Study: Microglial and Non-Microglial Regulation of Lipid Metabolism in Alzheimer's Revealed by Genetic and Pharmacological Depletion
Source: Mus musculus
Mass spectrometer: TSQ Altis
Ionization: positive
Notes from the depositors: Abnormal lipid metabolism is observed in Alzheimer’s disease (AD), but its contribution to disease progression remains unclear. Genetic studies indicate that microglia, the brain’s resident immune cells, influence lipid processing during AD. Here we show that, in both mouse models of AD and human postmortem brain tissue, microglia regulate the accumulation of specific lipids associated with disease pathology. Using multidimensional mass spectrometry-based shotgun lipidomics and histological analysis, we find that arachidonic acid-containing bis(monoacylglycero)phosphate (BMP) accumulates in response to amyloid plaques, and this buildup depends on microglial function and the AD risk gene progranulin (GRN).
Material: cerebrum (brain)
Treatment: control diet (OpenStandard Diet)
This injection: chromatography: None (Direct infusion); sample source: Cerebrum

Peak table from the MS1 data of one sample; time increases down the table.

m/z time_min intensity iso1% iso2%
726.2 0.72 2.0e5 - -
641.0 0.72 1.9e5 - -
505.8 0.72 1.1e5 - -
529.7 0.73 1.6e5 - -
544.5 0.75 1.6e5 - -
626.4 0.77 1.9e5 - -
649.1 0.77 1.9e5 - -
560.1 0.78 1.2e5 - -
537.8 0.80 1.5e5 - -
577.1 0.82 2.0e5 - -
607.2 0.82 1.9e5 - -
610.0 0.83 1.8e5 - -
640.1 0.83 1.3e5 - -
564.2 0.83 1.2e5 - -
564.5 0.85 1.8e5 - -
595.8 0.87 1.9e5 - -
665.3 0.87 1.9e5 - -
705.8 0.87 1.8e5 - -
591.6 0.89 1.9e5 - -
927.2 0.89 1.7e5 - -
540.4 0.90 1.5e5 - -
509.9 0.90 1.5e5 - -
666.0 0.92 1.9e5 - -
635.3 0.92 1.9e5 - -
590.9 0.92 1.8e5 - -
663.8 0.92 1.5e5 - -
536.4 0.92 1.5e5 - -
542.2 0.94 1.5e5 - -
556.5 0.94 1.4e5 - -
555.0 0.95 1.8e5 - -
656.2 0.95 1.7e5 - -
560.3 0.95 1.6e5 - -
500.3 0.95 1.2e5 - -
953.1 0.97 1.9e5 - -
960.2 0.97 1.9e5 - -
728.9 0.97 1.9e5 - -
532.8 0.97 1.9e5 - -
853.3 0.97 1.8e5 - -
582.8 0.97 1.6e5 - -
649.8 0.97 1.4e5 - -
621.0 0.99 2.0e5 - -
504.3 0.99 1.3e5 - -
622.9 1.00 2.0e5 - -
666.5 1.00 1.9e5 - -
925.2 1.00 1.7e5 - -
881.3 5.02 1.8e5 - -
654.8 5.04 1.9e5 - -
868.0 5.05 2.0e5 - -
916.3 5.05 2.0e5 - -
678.2 5.08 1.4e5 - -
900.2 5.09 2.0e5 - -
637.7 5.09 1.9e5 - -
963.4 5.09 1.8e5 - -
907.9 5.09 1.6e5 - -
640.8 5.10 1.7e5 - -
897.1 5.10 1.3e5 - -
921.0 5.12 1.8e5 - -
625.8 5.12 1.6e5 - -
643.0 5.13 1.9e5 - -
610.4 5.13 1.6e5 - -
982.1 5.13 9.7e4 - -
904.7 5.14 1.9e5 - -
992.5 5.14 1.9e5 - -
649.1 5.14 1.2e5 - -
931.6 5.17 1.8e5 - -
624.8 5.20 1.9e5 - -
967.9 5.20 1.9e5 - -
668.5 5.20 1.8e5 - -
917.2 5.21 2.0e5 - -
874.1 5.21 1.8e5 - -
926.4 5.21 1.8e5 - -
699.2 5.21 1.4e5 - -
649.5 5.22 2.0e5 - -
974.2 5.22 1.5e5 - -
975.1 5.24 1.7e5 - -
935.5 5.25 1.8e5 - -
678.1 5.25 1.4e5 - -
642.0 5.26 1.7e5 - -
690.2 5.26 1.7e5 - -
825.0 5.26 1.6e5 - -
894.3 5.28 1.8e5 - -
658.2 5.28 1.2e5 - -
875.1 5.29 2.0e5 - -
922.6 5.29 1.9e5 - -
961.3 5.29 1.6e5 - -
872.4 5.30 2.0e5 - -
980.6 5.30 1.9e5 - -
948.1 5.30 1.8e5 - -
656.2 5.32 1.7e5 - -
921.2 5.32 1.5e5 - -
638.1 5.32 1.4e5 - -
621.9 5.33 2.0e5 - -
635.0 5.33 2.0e5 - -
732.9 5.33 1.6e5 - -
649.1 5.34 1.9e5 - -
946.2 5.34 1.9e5 - -
919.9 5.36 2.0e5 - -
622.7 5.36 1.9e5 - -
881.1 5.36 1.8e5 - -
932.2 5.36 1.7e5 - -
964.3 5.36 1.7e5 - -
994.7 5.36 1.4e5 - -
666.6 5.37 1.9e5 - -
625.2 5.37 1.8e5 - -
924.9 5.38 2.0e5 - -
612.8 5.40 1.9e5 - -
879.0 5.40 1.7e5 - -
622.8 5.41 2.0e5 - -
953.0 5.41 1.9e5 - -
638.4 5.41 1.8e5 - -
991.9 5.41 1.8e5 - -
665.9 5.42 1.8e5 - -
878.3 5.42 1.8e5 - -
627.1 5.44 1.9e5 - -
642.6 5.44 1.9e5 - -
974.8 5.44 1.7e5 - -
880.8 5.44 1.6e5 - -
978.8 5.45 1.9e5 - -
705.7 5.45 1.8e5 - -
624.8 5.45 1.8e5 - -
982.1 5.45 1.8e5 - -
994.2 5.46 2.0e5 - -
893.0 5.46 2.0e5 - -
985.5 5.46 1.9e5 - -
635.1 5.46 1.4e5 - -
966.6 5.49 2.0e5 - -
662.2 5.50 1.9e5 - -
949.2 5.50 1.9e5 - -
990.2 5.50 1.8e5 - -
890.3 5.50 1.6e5 - -
922.0 5.50 1.6e5 - -
894.0 5.52 2.0e5 - -
903.2 5.52 1.7e5 - -
909.9 5.53 1.9e5 - -
875.3 5.53 1.7e5 - -
628.1 5.53 1.2e5 - -
942.1 5.54 1.9e5 - -
713.9 5.54 1.5e5 - -
977.3 5.56 2.0e5 - -
905.1 5.56 1.8e5 - -
992.2 5.56 1.7e5 - -
668.1 5.56 1.4e5 - -
935.2 5.57 1.9e5 - -
889.9 5.57 1.8e5 - -
608.4 5.57 1.5e5 - -
607.4 5.58 2.0e5 - -
626.0 5.58 1.8e5 - -
712.1 5.58 1.8e5 - -
882.3 5.58 1.7e5 - -
642.2 5.58 1.4e5 - -
721.1 5.60 1.8e5 - -
928.2 5.60 1.6e5 - -
657.0 5.61 1.5e5 - -
991.9 5.64 1.8e5 - -
729.1 5.65 2.0e5 - -
948.4 5.65 1.9e5 - -
955.1 5.65 1.3e5 - -
963.8 5.66 2.0e5 - -
649.9 5.66 1.2e5 - -
639.7 5.68 1.7e5 - -
705.9 5.68 1.7e5 - -
959.7 5.69 2.0e5 - -
890.4 5.69 1.9e5 - -
944.2 5.69 1.7e5 - -
988.4 5.69 1.7e5 - -
952.7 5.70 2.0e5 - -
671.2 5.70 2.0e5 - -
947.8 5.70 2.0e5 - -
961.9 5.70 1.9e5 - -
995.7 5.73 1.9e5 - -
684.9 5.73 1.8e5 - -
635.1 5.74 2.0e5 - -
881.3 5.74 1.8e5 - -
884.2 5.74 1.7e5 - -
712.1 5.76 1.9e5 - -
961.3 5.76 1.9e5 - -
980.8 5.76 1.9e5 - -
912.2 5.76 1.9e5 - -
619.9 5.76 1.6e5 - -
620.8 5.78 1.3e5 - -
641.7 5.82 1.9e5 - -
971.4 5.82 1.9e5 - -
889.2 5.82 1.9e5 - -
996.0 5.82 1.8e5 - -
992.1 5.82 1.8e5 - -
699.1 5.84 2.0e5 - -
684.6 5.84 1.9e5 - -
703.8 5.84 1.8e5 - -
950.2 5.84 1.5e5 - -
925.1 5.85 1.8e5 - -
987.1 5.86 2.0e5 - -
944.5 5.86 1.8e5 - -
869.0 5.86 1.7e5 - -
727.1 5.88 1.8e5 - -
875.3 5.89 2.0e5 - -
922.0 5.89 1.7e5 - -
621.0 5.92 1.9e5 - -
853.0 5.92 1.8e5 - -
884.2 5.93 1.8e5 - -
962.3 5.93 1.8e5 - -
